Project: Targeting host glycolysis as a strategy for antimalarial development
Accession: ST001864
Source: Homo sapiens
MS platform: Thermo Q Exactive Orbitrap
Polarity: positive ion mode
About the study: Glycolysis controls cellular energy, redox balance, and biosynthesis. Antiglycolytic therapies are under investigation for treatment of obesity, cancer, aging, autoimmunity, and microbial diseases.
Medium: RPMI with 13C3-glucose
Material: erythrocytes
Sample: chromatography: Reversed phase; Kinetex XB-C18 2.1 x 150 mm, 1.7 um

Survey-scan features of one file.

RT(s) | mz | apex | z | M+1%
86 | 658.656 | 3.6e5 | - | -
87 | 117.103 | 3.2e5 | - | -
87 | 191.978 | 3.0e5 | - | -
88 | 245.934 | 3.7e5 | - | -
88 | 215.958 | 3.5e5 | - | -
88 | 180.947 | 3.3e5 | - | -
88 | 230.965 | 1.4e5 | - | -
88 | 134.956 | 3.6e5 | - | -
88 | 153.959 | 3.3e5 | - | -
88 | 255.963 | 3.2e5 | - | -
88 | 212.934 | 3.0e5 | - | -
88 | 254.964 | 2.7e5 | - | -
88 | 186.928 | 2.7e5 | - | -
88 | 176.976 | 2.6e5 | - | -
88 | 134.920 | 1.3e5 | - | -
89 | 170.918 | 3.1e5 | - | -
89 | 154.947 | 2.9e5 | - | -
90 | 303.871 | 3.4e5 | - | -
90 | 279.904 | 1.5e5 | - | -
90 | 398.828 | 1.2e5 | - | -
91 | 299.962 | 1.5e5 | - | -
92 | 221.973 | 3.5e5 | - | -
92 | 180.984 | 2.9e5 | - | -
93 | 211.944 | 2.4e5 | - | -
93 | 204.000 | 2.2e5 | - | -
93 | 197.945 | 2.2e5 | - | -
93 | 251.186 | 8.3e4 | - | -
95 | 236.975 | 3.2e5 | - | -
95 | 157.515 | 2.2e5 | - | -
95 | 140.951 | 2.2e5 | - | -
95 | 188.928 | 2.0e5 | - | -
95 | 126.494 | 1.9e5 | - | -
95 | 303.884 | 1.8e5 | - | -
95 | 264.969 | 7.1e4 | - | -
95 | 193.954 | 3.1e5 | - | -
95 | 65.002 | 1.8e5 | - | -
95 | 219.048 | 1.5e5 | - | -
96 | 226.947 | 1.9e5 | - | -
96 | 221.949 | 1.8e5 | - | -
96 | 191.978 | 9.5e4 | - | -
96 | 200.972 | 2.5e5 | - | -
96 | 156.966 | 1.1e5 | - | -
96 | 176.927 | 9.4e4 | - | -
97 | 111.056 | 1.8e5 | - | -
97 | 215.912 | 1.1e5 | - | -
97 | 244.913 | 1.1e5 | - | -
97 | 162.058 | 8.1e4 | - | -
97 | 236.209 | 8.0e4 | - | -
98 | 213.959 | 2.8e5 | - | -
98 | 199.988 | 2.1e5 | - | -
98 | 118.006 | 1.8e5 | - | -
98 | 98.513 | 2.1e5 | - | -
98 | 354.097 | 2.1e5 | - | -
98 | 146.118 | 9.1e4 | - | -
98 | 137.046 | 7.9e4 | - | -
99 | 147.076 | 1.1e5 | - | -
99 | 187.108 | 8.2e4 | - | -
99 | 168.940 | 7.1e4 | - | -
100 | 191.049 | 2.3e5 | - | -
100 | 162.022 | 7.7e4 | - | -
100 | 688.638 | 1.6e5 | - | -
100 | 76.023 | 1.2e5 | - | -
101 | 615.175 | 3.5e5 | - | -
101 | 146.060 | 7.4e4 | - | -
101 | 122.060 | 2.2e5 | - | -
101 | 301.141 | 7.1e4 | - | -
102 | 311.996 | 3.7e5 | - | -
102 | 396.979 | 2.9e5 | - | -
102 | 203.931 | 2.7e5 | - | -
102 | 346.038 | 2.3e5 | - | -
102 | 439.017 | 2.2e5 | - | -
102 | 152.074 | 2.1e5 | - | -
102 | 257.941 | 2.1e5 | - | -
102 | 192.959 | 2.0e5 | - | -
102 | 270.980 | 1.9e5 | - | -
102 | 432.956 | 1.7e5 | - | -
102 | 166.946 | 1.6e5 | - | -
102 | 151.977 | 1.5e5 | - | -
102 | 315.006 | 1.4e5 | - | -
102 | 225.010 | 7.9e4 | - | -
102 | 424.052 | 6.7e4 | - | -
102 | 664.116 | 6.1e4 | - | -
103 | 165.938 | 3.2e5 | - | -
103 | 233.059 | 3.0e5 | - | -
103 | 220.954 | 2.2e5 | - | -
103 | 205.928 | 1.1e5 | - | -
103 | 364.011 | 1.0e5 | - | -
103 | 168.962 | 8.0e4 | - | -
103 | 112.051 | 7.0e4 | - | -
103 | 195.985 | 6.4e4 | - | -
104 | 157.029 | 2.2e5 | - | -
104 | 211.962 | 1.8e5 | - | -
104 | 255.989 | 8.6e4 | - | -
104 | 191.978 | 6.5e4 | - | -
105 | 135.928 | 1.1e5 | - | -
106 | 688.457 | 2.0e5 | - | -
106 | 239.975 | 1.2e5 | - | -
106 | 229.012 | 1.2e5 | - | -
106 | 324.403 | 8.8e4 | - | -
107 | 230.983 | 3.0e5 | - | -
107 | 153.055 | 2.5e5 | - | -
107 | 399.988 | 7.2e4 | - | -
107 | 211.206 | 1.5e5 | - | -
107 | 190.131 | 1.3e5 | - | -
108 | 174.992 | 2.9e5 | - | -
108 | 130.065 | 2.0e5 | - | -
108 | 191.179 | 2.0e5 | - | -
108 | 207.967 | 2.0e5 | - | -
108 | 229.155 | 1.8e5 | - | -
108 | 249.221 | 1.8e5 | - | -
108 | 218.162 | 1.7e5 | - | -
108 | 350.101 | 1.3e5 | - | -
108 | 149.117 | 1.2e5 | - | -
108 | 133.966 | 1.0e5 | - | -
108 | 158.087 | 7.1e4 | - | -
108 | 311.090 | 1.6e5 | - | -
108 | 117.103 | 1.5e5 | - | -
108 | 161.132 | 1.3e5 | - | -
108 | 97.029 | 9.0e4 | - | -
108 | 221.154 | 8.2e4 | - | -
108 | 129.055 | 5.9e4 | - | -
109 | 205.987 | 2.2e5 | - | -
109 | 223.169 | 1.2e5 | - | -
109 | 185.920 | 1.1e5 | - | -
109 | 72.938 | 5.7e4 | - | -
109 | 165.091 | 5.7e4 | - | -
110 | 202.988 | 1.1e5 | - | -
110 | 140.996 | 8.7e4 | - | -
110 | 239.237 | 1.3e5 | - | -
110 | 109.077 | 1.1e5 | - | -
112 | 166.943 | 3.7e5 | - | -
112 | 237.221 | 1.1e5 | - | -
112 | 189.164 | 1.1e5 | - | -
112 | 217.195 | 2.4e5 | - | -
112 | 187.148 | 2.3e5 | - | -
112 | 195.138 | 1.9e5 | - | -
112 | 151.039 | 1.3e5 | - | -
112 | 151.938 | 1.2e5 | - | -
112 | 327.008 | 1.0e5 | - | -
112 | 71.086 | 9.5e4 | - | -
112 | 116.967 | 5.3e4 | - | -
113 | 98.513 | 2.5e5 | - | -
113 | 78.014 | 1.4e5 | - | -
113 | 74.063 | 8.8e4 | - | -
113 | 79.001 | 1.5e5 | - | -
113 | 94.066 | 1.1e5 | - | -
113 | 78.939 | 1.1e5 | - | -
113 | 78.984 | 1.1e5 | - | -
113 | 78.993 | 8.8e4 | - | -
114 | 227.200 | 7.5e4 | - | -
115 | 223.133 | 1.0e5 | - | -
115 | 251.070 | 1.6e5 | - | -
115 | 168.940 | 1.3e5 | - | -
115 | 103.000 | 1.1e5 | - | -
115 | 209.964 | 8.3e4 | - | -
116 | 152.115 | 8.9e4 | - | -
117 | 193.954 | 1.6e5 | - | -
117 | 213.915 | 1.3e5 | - | -
117 | 197.945 | 1.2e5 | - | -
117 | 272.191 | 1.2e5 | - | -
117 | 148.060 | 1.1e5 | - | -
117 | 189.123 | 1.1e5 | - | -
117 | 112.040 | 8.1e4 | - | -
117 | 122.060 | 2.2e5 | - | -
117 | 170.097 | 1.3e5 | - | -
117 | 226.947 | 8.4e4 | - | -
118 | 132.115 | 8.1e4 | - | -
119 | 239.237 | 8.7e4 | - | -
119 | 158.081 | 7.4e4 | - | -
120 | 81.020 | 2.6e5 | - | -
120 | 171.099 | 8.2e4 | - | -
120 | 98.513 | 3.4e5 | - | -
120 | 164.079 | 1.0e5 | - | -
120 | 149.045 | 8.2e4 | - | -
120 | 151.076 | 6.9e4 | - | -
121 | 133.927 | 1.0e5 | - | -
121 | 155.070 | 9.5e4 | - | -
121 | 111.985 | 9.1e4 | - | -
121 | 74.063 | 7.4e4 | - | -
122 | 133.930 | 2.1e5 | - | -
122 | 213.959 | 1.4e5 | - | -
122 | 143.927 | 8.7e4 | - | -
122 | 163.148 | 7.4e4 | - | -
122 | 124.076 | 7.0e4 | - | -
122 | 189.959 | 1.9e5 | - | -
122 | 89.508 | 1.5e5 | - | -
122 | 131.053 | 1.4e5 | - | -
122 | 419.315 | 7.9e4 | - | -
123 | 176.953 | 1.0e5 | - | -
123 | 140.082 | 8.5e4 | - | -
123 | 192.138 | 7.4e4 | - | -
123 | 147.117 | 6.3e4 | - | -
124 | 81.015 | 2.6e5 | - | -
124 | 118.006 | 1.2e5 | - | -
124 | 363.253 | 1.0e5 | - | -
124 | 109.077 | 7.6e4 | - | -
124 | 253.990 | 7.1e4 | - | -
124 | 287.162 | 6.7e4 | - | -
124 | 122.060 | 1.9e5 | - | -
124 | 127.050 | 8.5e4 | - | -
125 | 186.131 | 9.3e4 | - | -
126 | 214.090 | 9.1e4 | - | -
126 | 101.051 | 8.2e4 | - | -
126 | 143.034 | 8.2e4 | - | -
126 | 79.045 | 7.8e4 | - | -
126 | 193.144 | 7.3e4 | - | -
126 | 144.982 | 7.2e4 | - | -
126 | 128.082 | 6.8e4 | - | -
126 | 209.965 | 6.1e4 | - | -
126 | 122.060 | 2.3e5 | - | -
126 | 79.002 | 1.3e5 | - | -
126 | 171.102 | 9.8e4 | - | -
126 | 119.082 | 9.4e4 | - | -
126 | 174.954 | 9.3e4 | - | -
126 | 197.945 | 9.3e4 | - | -
126 | 152.032 | 9.2e4 | - | -
126 | 219.054 | 7.4e4 | - | -
126 | 168.077 | 7.2e4 | - | -
126 | 78.935 | 6.7e4 | - | -
126 | 127.123 | 6.7e4 | - | -
127 | 79.000 | 1.2e5 | - | -
127 | 79.005 | 8.3e4 | - | -
127 | 171.077 | 7.9e4 | - | -
127 | 157.170 | 9.7e4 | - | -
127 | 120.528 | 9.0e4 | - | -
128 | 90.508 | 1.9e5 | - | -
128 | 246.977 | 7.9e4 | - | -
129 | 81.046 | 9.2e4 | - | -
129 | 172.952 | 7.6e4 | - | -
130 | 176.928 | 1.8e5 | - | -
130 | 233.079 | 1.6e5 | - | -
130 | 266.233 | 1.3e5 | - | -
130 | 129.054 | 9.5e4 | - | -
130 | 261.110 | 9.4e4 | - | -
130 | 142.967 | 8.5e4 | - | -
130 | 217.957 | 6.4e4 | - | -
131 | 332.562 | 1.2e5 | - | -
131 | 459.172 | 1.1e5 | - | -
131 | 72.938 | 1.0e5 | - | -
131 | 215.912 | 1.0e5 | - | -
131 | 303.884 | 8.7e4 | - | -
131 | 144.081 | 8.3e4 | - | -
131 | 181.086 | 8.2e4 | - | -
131 | 180.947 | 8.1e4 | - | -
131 | 236.939 | 7.7e4 | - | -
131 | 169.159 | 7.5e4 | - | -
131 | 145.069 | 7.1e4 | - | -
131 | 258.887 | 8.0e4 | - | -
132 | 222.113 | 9.0e4 | - | -
133 | 301.141 | 1.4e5 | - | -
133 | 109.077 | 8.2e4 | - | -
133 | 231.211 | 3.0e5 | - | -
133 | 476.199 | 1.5e5 | - | -
134 | 187.148 | 3.6e5 | - | -
134 | 167.070 | 2.8e5 | - | -
134 | 193.195 | 2.5e5 | - | -
134 | 151.039 | 2.1e5 | - | -
134 | 249.221 | 2.0e5 | - | -
134 | 169.050 | 1.6e5 | - | -
134 | 173.078 | 1.4e5 | - | -
134 | 271.263 | 1.3e5 | - | -
134 | 140.043 | 1.2e5 | - | -
134 | 550.218 | 1.2e5 | - | -
134 | 230.220 | 1.2e5 | - | -
134 | 150.136 | 1.2e5 | - | -
134 | 519.139 | 1.1e5 | - | -
134 | 173.058 | 1.1e5 | - | -
134 | 191.972 | 1.1e5 | - | -
134 | 446.120 | 9.9e4 | - | -
134 | 120.045 | 9.6e4 | - | -
134 | 136.120 | 9.0e4 | - | -
134 | 160.097 | 7.8e4 | - | -
134 | 233.113 | 7.7e4 | - | -
134 | 213.148 | 7.7e4 | - | -
135 | 462.147 | 9.4e4 | - | -
135 | 118.066 | 8.6e4 | - | -
135 | 81.015 | 1.7e5 | - | -
135 | 119.090 | 8.0e4 | - | -
135 | 126.103 | 7.7e4 | - | -
136 | 193.144 | 7.9e4 | - | -
136 | 79.037 | 1.1e5 | - | -
136 | 149.045 | 9.3e4 | - | -
137 | 98.072 | 1.0e5 | - | -
137 | 91.505 | 8.8e4 | - | -
138 | 144.081 | 8.7e4 | - | -
138 | 157.170 | 9.8e4 | - | -
138 | 127.123 | 7.5e4 | - | -
139 | 613.160 | 3.1e5 | 1 | 24
139 | 141.984 | 2.6e5 | - | -
139 | 294.264 | 1.1e5 | - | -
140 | 246.977 | 7.6e4 | - | -
141 | 184.961 | 1.2e5 | - | -
141 | 209.190 | 8.5e4 | - | -
142 | 327.008 | 7.9e4 | - | -
142 | 308.081 | 2.7e5 | - | -
142 | 164.079 | 1.0e5 | - | -
142 | 143.070 | 8.4e4 | - | -
142 | 118.006 | 8.1e4 | - | -
142 | 175.112 | 7.8e4 | - | -
142 | 167.056 | 7.7e4 | - | -
142 | 103.055 | 7.5e4 | - | -
142 | 114.957 | 7.5e4 | - | -
143 | 251.164 | 1.0e5 | - | -
143 | 81.046 | 8.9e4 | - | -
143 | 144.110 | 8.6e4 | - | -
143 | 173.081 | 8.4e4 | - | -
143 | 100.012 | 7.2e4 | - | -
143 | 74.063 | 6.7e4 | - | -
144 | 326.057 | 9.8e4 | - | -
144 | 179.972 | 8.6e4 | - | -
144 | 153.066 | 8.6e4 | - | -
144 | 120.981 | 8.5e4 | - | -
144 | 187.960 | 8.4e4 | - | -
144 | 183.175 | 6.7e4 | - | -
145 | 79.033 | 1.2e5 | - | -
145 | 132.115 | 8.9e4 | - | -
146 | 122.060 | 2.2e5 | - | -
146 | 129.953 | 7.3e4 | - | -
146 | 79.031 | 1.7e5 | - | -
147 | 73.029 | 8.5e4 | - | -
147 | 363.253 | 7.6e4 | - | -
148 | 169.159 | 6.7e4 | - | -
149 | 204.967 | 1.1e5 | - | -
149 | 140.082 | 7.8e4 | - | -
149 | 202.988 | 1.5e5 | - | -
149 | 119.082 | 9.5e4 | - | -
149 | 91.028 | 9.4e4 | - | -
149 | 145.069 | 7.6e4 | - | -
149 | 101.509 | 7.3e4 | - | -
149 | 120.045 | 6.9e4 | - | -
150 | 122.060 | 2.1e5 | - | -
150 | 163.060 | 9.3e4 | - | -
150 | 108.959 | 8.5e4 | - | -
150 | 142.967 | 7.8e4 | - | -
150 | 186.131 | 7.6e4 | - | -
150 | 79.008 | 7.5e4 | - | -
150 | 131.107 | 7.4e4 | - | -
150 | 179.071 | 6.9e4 | - | -
151 | 186.981 | 3.2e5 | - | -
151 | 153.956 | 2.9e5 | - | -
151 | 116.967 | 1.6e5 | - | -
151 | 118.943 | 1.5e5 | - | -
151 | 89.941 | 1.4e5 | - | -
151 | 181.951 | 1.2e5 | - | -
151 | 166.070 | 8.3e4 | - | -
151 | 164.079 | 7.1e4 | - | -
151 | 158.972 | 6.8e4 | - | -
152 | 110.021 | 2.1e5 | - | -
152 | 98.962 | 1.7e5 | - | -
152 | 133.975 | 1.4e5 | - | -
152 | 112.967 | 1.1e5 | - | -
152 | 129.055 | 1.0e5 | - | -
152 | 303.884 | 9.9e4 | - | -
152 | 155.975 | 9.9e4 | - | -
152 | 105.037 | 8.9e4 | - | -
152 | 234.957 | 8.4e4 | - | -
152 | 101.108 | 8.4e4 | - | -
152 | 77.071 | 7.5e4 | - | -
152 | 99.092 | 6.4e4 | - | -
153 | 100.015 | 1.7e5 | - | -
153 | 140.996 | 1.7e5 | - | -
153 | 159.965 | 1.7e5 | - | -
153 | 126.972 | 1.2e5 | - | -
153 | 217.003 | 1.1e5 | - | -
153 | 146.982 | 9.4e4 | - | -
153 | 227.983 | 9.4e4 | - | -
153 | 79.034 | 9.0e4 | - | -
153 | 91.505 | 8.3e4 | - | -
153 | 156.102 | 8.3e4 | - | -
153 | 129.952 | 8.1e4 | - | -
153 | 100.113 | 7.0e4 | - | -
153 | 156.991 | 1.7e5 | - | -
153 | 111.969 | 1.5e5 | - | -
153 | 103.087 | 1.2e5 | - | -
153 | 236.939 | 1.1e5 | - | -
153 | 157.134 | 1.1e5 | - | -
153 | 179.972 | 1.0e5 | - | -
154 | 156.966 | 3.2e5 | - | -
154 | 97.992 | 3.1e5 | - | -
154 | 139.982 | 2.9e5 | - | -
154 | 211.941 | 1.1e5 | - | -
154 | 118.006 | 9.5e4 | - | -
154 | 185.965 | 8.0e4 | - | -
154 | 120.024 | 7.9e4 | - | -
155 | 236.957 | 1.3e5 | - | -
155 | 140.962 | 1.2e5 | - | -
155 | 159.962 | 1.1e5 | - | -
155 | 73.029 | 7.9e4 | - | -
155 | 98.072 | 8.4e4 | - | -
156 | 126.956 | 2.0e5 | - | -
156 | 118.968 | 1.6e5 | - | -
156 | 117.935 | 1.5e5 | - | -
156 | 258.887 | 1.2e5 | - | -
156 | 218.984 | 1.1e5 | - | -
156 | 72.938 | 9.7e4 | - | -
156 | 214.090 | 9.2e4 | - | -
156 | 101.509 | 8.1e4 | - | -
156 | 144.081 | 7.9e4 | - | -
157 | 215.912 | 2.2e5 | - | -
157 | 163.965 | 1.9e5 | - | -
